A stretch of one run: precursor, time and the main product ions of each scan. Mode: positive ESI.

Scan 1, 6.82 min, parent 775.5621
255.231 / 100, 775.562 / 16, 256.234 / 16, 133.085 / 12, 757.533 / 6, 89.058 / 5, 306.278 / 4, 257.239 / 2,
177.111 / 2, 758.531 / 2

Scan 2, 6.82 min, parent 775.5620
255.232 / 100, 775.564 / 18, 256.236 / 14, 133.085 / 10, 89.059 / 5, 757.526 / 3, 177.111 / 2, 299.256 / 2,
758.542 / 2, 773.588 / 2

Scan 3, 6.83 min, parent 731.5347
255.232 / 100, 256.235 / 15, 731.535 / 12, 133.085 / 7, 713.504 / 6, 89.059 / 4, 714.512 / 2, 416.315 / 2,
227.180 / 2, 177.115 / 2

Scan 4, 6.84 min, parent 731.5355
255.231 / 100, 731.537 / 25, 256.235 / 20, 133.085 / 10, 713.507 / 8, 89.058 / 6, 714.505 / 3, 177.111 / 3,
377.261 / 2, 551.358 / 2

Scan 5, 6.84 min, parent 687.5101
255.232 / 100, 687.509 / 20, 256.234 / 16, 133.085 / 8, 89.058 / 7, 669.480 / 7, 670.488 / 3, 257.238 / 3,
177.109 / 2, 255.195 / 2

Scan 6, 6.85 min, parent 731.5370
255.232 / 100, 731.535 / 25, 377.265 / 19, 256.235 / 18, 713.504 / 8, 133.085 / 8, 89.058 / 6, 378.269 / 5,
177.111 / 3, 714.506 / 3

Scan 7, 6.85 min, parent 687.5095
255.231 / 100, 256.235 / 16, 687.508 / 12, 89.059 / 6, 669.477 / 6, 133.085 / 6, 670.484 / 3, 177.110 / 2,
257.232 / 2

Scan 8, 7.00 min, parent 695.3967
695.400 / 100, 693.415 / 35, 227.200 / 32, 635.379 / 30, 215.128 / 15, 575.354 / 14, 161.133 / 11, 692.407 / 10,
573.376 / 9, 133.085 / 9

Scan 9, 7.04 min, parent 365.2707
345.325 / 100, 363.335 / 69, 149.106 / 47, 346.328 / 22, 363.267 / 11, 135.078 / 10, 150.117 / 10, 263.182 / 10,
336.290 / 10, 81.071 / 8

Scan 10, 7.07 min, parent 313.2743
313.277 / 100, 107.088 / 14, 81.070 / 12, 86.103 / 10, 311.288 / 10, 296.291 / 9, 109.100 / 8, 209.207 / 8,
304.736 / 8, 97.099 / 8

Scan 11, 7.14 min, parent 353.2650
353.269 / 100, 331.298 / 11, 139.063 / 8, 332.308 / 7, 121.072 / 6, 191.179 / 6, 314.212 / 6, 145.016 / 6,
312.295 / 6, 308.136 / 5

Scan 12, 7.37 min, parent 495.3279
495.327 / 100, 493.313 / 32, 177.109 / 21, 435.318 / 20, 283.263 / 18, 459.345 / 15, 85.103 / 15, 375.283 / 15,
480.398 / 14, 373.214 / 12

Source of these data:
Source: Homo sapiens
MS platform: maXis impact HD
Preparation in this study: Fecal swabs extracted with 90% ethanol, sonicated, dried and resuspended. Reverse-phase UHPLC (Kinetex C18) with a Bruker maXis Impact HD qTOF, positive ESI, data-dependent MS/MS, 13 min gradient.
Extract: 90% ethanol-water
Method: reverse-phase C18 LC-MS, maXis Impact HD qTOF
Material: stool (fecal swab)
Dataset: American Gut Phase 1 - Metabolomics
Repository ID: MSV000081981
